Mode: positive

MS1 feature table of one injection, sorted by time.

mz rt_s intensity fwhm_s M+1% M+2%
608.857 979 1.3e2 3 - -
1262.565 979 1.1e2 3 - -
694.288 979 1.0e2 3 - -
609.046 979 9.7e1 4 - -
1230.565 979 9.5e1 3 - -
705.278 979 8.7e1 4 - -
661.225 979 7.8e1 4 - -
336.308 979 6.6e1 4 - -
1053.647 979 6.1e1 3 - -
349.298 979 5.2e1 6 - -
470.374 979 4.7e1 3 - -
1109.699 979 4.7e1 4 - -
1235.553 979 1.7e2 3 82 -
689.282 979 1.3e2 4 - -
621.272 979 1.2e2 5 - -
1245.562 979 9.2e1 3 - -
701.280 979 8.0e1 3 - -
352.309 979 6.1e1 13 - -
703.271 979 6.1e1 4 - -
696.292 979 5.0e1 3 - -
422.379 980 1.0e2 6 - -
528.549 980 8.5e1 19 - -
964.721 980 6.0e1 4 - -
282.285 980 5.4e1 9 - -
920.692 980 1.5e2 4 69 -
186.986 980 6.9e1 11 - -
703.690 980 4.8e1 6 - -
922.707 980 4.4e1 3 - -
920.702 981 1.4e2 12 - -
654.592 981 1.3e2 3 - -
925.646 981 7.7e1 5 - -
365.294 981 7.6e1 8 - -
790.603 981 6.3e1 5 - -
291.258 981 6.1e1 27 - -
428.412 981 5.3e1 5 - -
589.548 981 1.8e2 7 - -
672.642 981 1.4e2 7 - -
497.376 981 6.8e1 7 - -
418.341 981 5.3e1 10 - -
571.481 982 1.7e2 4 - -
465.417 982 1.7e2 10 - -
575.531 982 1.6e2 4 - -
488.408 982 1.4e2 5 - -
436.393 982 1.4e2 5 - -
484.486 982 1.4e2 3 - -
411.368 982 1.2e2 10 - -
380.325 982 1.1e2 39 - -
357.266 982 1.1e2 8 - -
419.345 982 1.1e2 12 - -
420.360 982 9.1e1 22 - -
657.591 982 8.3e1 6 - -
446.375 982 8.3e1 3 - -
368.319 982 6.5e1 11 - -
679.690 982 6.2e1 4 - -
313.244 982 4.7e1 4 - -
182.978 982 4.5e1 3 - -
467.421 982 1.7e2 3 - -
543.452 982 1.4e2 8 - -
881.620 982 1.1e2 6 - -
673.635 982 9.2e1 4 - -
456.451 982 8.9e1 5 - -
542.567 982 8.7e1 11 - -
931.539 982 7.5e1 3 - -
417.320 982 7.3e1 11 - -
653.566 982 5.6e1 7 - -
707.488 982 4.5e1 2 - -
876.657 983 1.8e2 6 59 -
511.495 983 1.7e2 5 - -
461.386 983 1.6e2 55 - -
569.586 983 1.5e2 27 - -
698.626 983 1.2e2 4 71 -
652.673 983 1.2e2 4 - -
661.621 983 1.2e2 5 - -
486.396 983 9.8e1 4 - -
639.651 983 8.7e1 5 - -
617.480 983 7.4e1 6 - -
291.260 983 6.2e1 4 - -
447.368 983 1.8e2 4 - -
585.492 983 1.7e2 4 - -
425.384 983 1.4e2 5 - -
456.442 983 1.1e2 11 - -
667.573 983 8.6e1 5 - -
740.677 983 8.3e1 7 - -
659.518 983 7.7e1 5 - -
458.375 983 6.8e1 3 - -
686.525 983 6.3e1 6 - -
383.341 983 4.8e1 2 - -
533.478 984 1.9e2 7 - -
455.400 984 1.8e2 8 - -
512.416 984 1.5e2 65 - -
451.398 984 1.5e2 3 - -
443.347 984 1.1e2 5 - -
433.354 984 1.1e2 27 - -
146.986 984 1.0e2 63 - -
704.700 984 8.8e1 13 - -
584.617 984 7.1e1 11 - -
514.540 984 6.7e1 6 - -
890.682 984 5.4e1 5 - -
542.450 984 1.9e2 12 - -
531.458 984 1.9e2 8 - -
490.435 984 1.9e2 28 - -
656.585 984 1.8e2 9 - -
379.309 984 1.7e2 65 - -
453.400 984 1.7e2 5 - -
684.608 984 1.6e2 7 - -
837.593 984 1.4e2 5 - -
666.682 984 1.2e2 12 - -
408.368 984 8.5e1 5 - -
677.669 984 8.4e1 9 - -
846.647 984 7.3e1 5 - -
353.291 984 7.0e1 9 - -
672.631 985 1.5e2 9 - -
629.573 985 1.4e2 8 - -
366.319 985 1.1e2 18 - -
355.303 985 9.2e1 4 - -
710.632 985 8.2e1 6 - -
103.961 985 7.1e1 45 - -
539.423 985 7.0e1 8 - -
406.349 985 6.7e1 6 - -
500.527 985 6.2e1 7 - -
633.603 985 1.8e2 6 - -
503.430 985 1.8e2 16 - -
640.589 985 1.8e2 9 - -
615.538 985 1.8e2 5 - -
526.428 985 1.7e2 9 - -
441.370 985 1.7e2 10 - -
692.692 985 1.1e2 11 42 -
675.651 985 9.3e1 13 - -
687.648 985 8.0e1 3 - -
700.668 985 7.9e1 5 - -
714.682 985 7.2e1 2 - -
352.310 985 5.9e1 7 - -
581.469 985 5.8e1 3 - -
485.502 985 5.3e1 5 - -
599.514 986 1.5e2 8 - -
501.417 986 1.4e2 17 - -
668.608 986 1.4e2 6 - -
367.307 986 1.1e2 5 - -
637.649 986 1.0e2 9 - -
730.475 986 1.0e2 3 - -
680.699 986 8.8e1 4 - -
665.676 986 8.8e1 11 - -
616.469 986 8.7e1 8 - -
716.708 986 7.2e1 13 - -
413.386 986 5.9e1 9 - -
378.310 986 5.3e1 8 - -
719.568 986 4.3e1 5 - -
793.570 986 1.6e2 7 51 -
678.691 986 1.3e2 3 - -
625.639 986 9.6e1 15 - -
513.526 986 9.4e1 14 - -
457.361 986 9.3e1 4 - -
554.461 986 8.9e1 4 - -
471.374 986 8.7e1 7 - -
365.298 986 7.7e1 3 - -
791.598 986 7.2e1 9 - -
626.657 986 6.8e1 5 - -
934.721 986 5.0e1 5 - -
676.663 987 1.9e2 13 - -
601.524 987 1.6e2 5 - -
473.382 987 1.4e2 19 - -
698.626 987 1.4e2 11 - -
483.462 987 1.3e2 9 - -
726.639 987 1.1e2 15 - -
920.719 987 7.9e1 5 - -
528.558 987 6.9e1 6 - -
442.363 987 6.4e1 3 - -
803.635 987 5.4e1 7 - -
404.323 987 4.6e1 5 - -
615.530 987 1.9e2 15 - -
445.333 987 1.6e2 5 - -
434.375 987 9.4e1 16 - -
758.598 987 9.0e1 7 67 -
643.600 987 8.8e1 4 - -
703.546 987 8.4e1 5 - -
412.388 987 8.1e1 36 - -
809.546 987 7.4e1 6 - -
291.256 987 6.8e1 15 - -
639.662 987 6.7e1 3 - -
353.296 987 6.7e1 4 - -
749.543 988 1.8e2 7 41 -
489.410 988 1.8e2 21 - -
613.532 988 1.4e2 4 - -
631.590 988 1.3e2 5 - -
688.657 988 1.3e2 10 - -
597.496 988 1.1e2 4 - -
426.401 988 1.0e2 4 - -
472.390 988 9.2e1 9 - -
431.336 988 7.8e1 15 - -
765.521 988 6.7e1 6 - -
679.696 988 6.3e1 4 - -
313.245 988 5.6e1 4 - -
571.478 988 1.9e2 8 - -
583.488 988 1.2e2 3 - -
596.498 988 9.7e1 18 - -
540.438 988 9.3e1 8 - -
611.624 988 8.7e1 8 - -
456.454 988 8.1e1 4 - -
837.604 988 6.4e1 3 - -
418.345 988 4.6e1 6 - -
